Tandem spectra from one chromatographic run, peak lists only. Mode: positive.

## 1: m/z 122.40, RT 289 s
80.78 6
101.86 84
104.02 10
104.89 4
110.60 100
122.06 6

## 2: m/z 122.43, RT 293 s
80.82 4
101.82 98
103.90 8
104.88 6
110.03 25
110.69 100
122.07 7

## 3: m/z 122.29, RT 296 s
78.94 5
80.85 21
89.89 7
94.83 4
101.91 89
103.89 26
104.95 14
109.83 14
110.59 100
121.97 13

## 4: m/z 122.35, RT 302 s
80.79 10
89.84 4
101.88 86
103.90 10
104.86 11
109.80 12
110.69 100
121.97 10

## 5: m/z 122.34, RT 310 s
80.82 8
101.94 68
103.94 15
105.00 7
110.58 100
122.07 7

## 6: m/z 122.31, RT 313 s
80.82 14
89.90 4
101.89 83
103.95 13
104.90 7
110.59 100
121.94 7

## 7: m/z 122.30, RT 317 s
80.75 11
89.88 4
101.89 81
104.00 15
104.94 6
110.51 100
121.96 6

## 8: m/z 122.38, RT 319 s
80.72 5
101.90 81
103.93 6
104.93 4
109.98 20
110.63 100
122.03 4

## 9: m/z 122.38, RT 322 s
80.80 6
101.90 100
103.96 7
104.96 6
110.08 24
110.75 98
122.07 7

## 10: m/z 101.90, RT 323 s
90.34 100
99.23 49

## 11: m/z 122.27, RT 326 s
80.66 28
89.96 10
93.88 5
101.91 64
103.99 33
104.88 17
109.97 17
110.73 100
121.96 16

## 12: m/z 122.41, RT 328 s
80.79 6
101.89 95
103.98 7
104.89 4
109.99 20
110.75 100
122.13 8

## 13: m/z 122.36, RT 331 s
80.77 13
101.92 93
103.92 10
104.91 9
110.13 22
110.78 100
122.08 7

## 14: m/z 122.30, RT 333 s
78.89 6
80.83 24
89.98 7
101.90 73
103.93 21
104.93 15
109.88 28
110.64 100
111.95 4

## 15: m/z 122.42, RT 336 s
80.83 4
101.83 90
103.94 7
104.87 5
110.05 22
110.72 100
122.13 4

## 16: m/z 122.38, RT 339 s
80.74 10
101.90 99
103.97 7
104.98 5
109.99 20
110.65 100

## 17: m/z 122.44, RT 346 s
80.85 4
101.93 100
103.91 5
110.16 36
110.80 97
122.05 4

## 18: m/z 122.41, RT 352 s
80.81 8
101.91 84
103.90 6
109.90 14
110.60 100
122.05 5

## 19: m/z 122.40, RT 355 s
80.77 10
101.89 91
103.93 6
110.08 23
110.75 100
122.19 5

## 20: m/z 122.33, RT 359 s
80.79 20
101.88 100
103.95 15
104.95 8
110.11 42
110.80 98
122.00 11

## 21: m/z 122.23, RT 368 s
78.83 10
80.82 66
89.82 16
94.08 4
94.93 6
101.81 84
103.95 42
104.91 38
109.93 19
110.66 100
122.02 24

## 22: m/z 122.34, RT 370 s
80.80 9
101.90 80
103.95 6
104.91 4
109.99 17
110.65 100
122.02 5

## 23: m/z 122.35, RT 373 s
80.74 12
101.90 74
103.86 9
104.97 6
110.61 100

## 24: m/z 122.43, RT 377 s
80.80 6
101.92 97
103.94 5
109.98 21
110.72 100

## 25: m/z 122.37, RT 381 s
80.82 9
101.91 97
103.99 8
104.88 5
110.17 44
110.78 100
122.10 8

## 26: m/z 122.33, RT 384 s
80.80 11
101.88 95
103.89 9
104.92 5
109.93 15
110.72 100
122.14 7

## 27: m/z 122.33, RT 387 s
78.86 5
80.82 16
89.88 4
101.91 81
103.96 7
104.90 9
109.97 18
110.71 100
122.07 9

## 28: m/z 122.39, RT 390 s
80.83 7
101.89 94
103.93 7
104.86 6
110.11 20
110.74 100
122.05 7

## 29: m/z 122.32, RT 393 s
80.77 12
101.88 100
103.98 12
104.97 6
110.01 11
110.69 94
121.99 8

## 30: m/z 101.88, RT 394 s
90.37 100
99.03 46
101.89 5

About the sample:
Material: 4'-O-methylalpinumisoflavone
Run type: standard
Project: Cudrania Other Instrument
Keywords: Cudrania
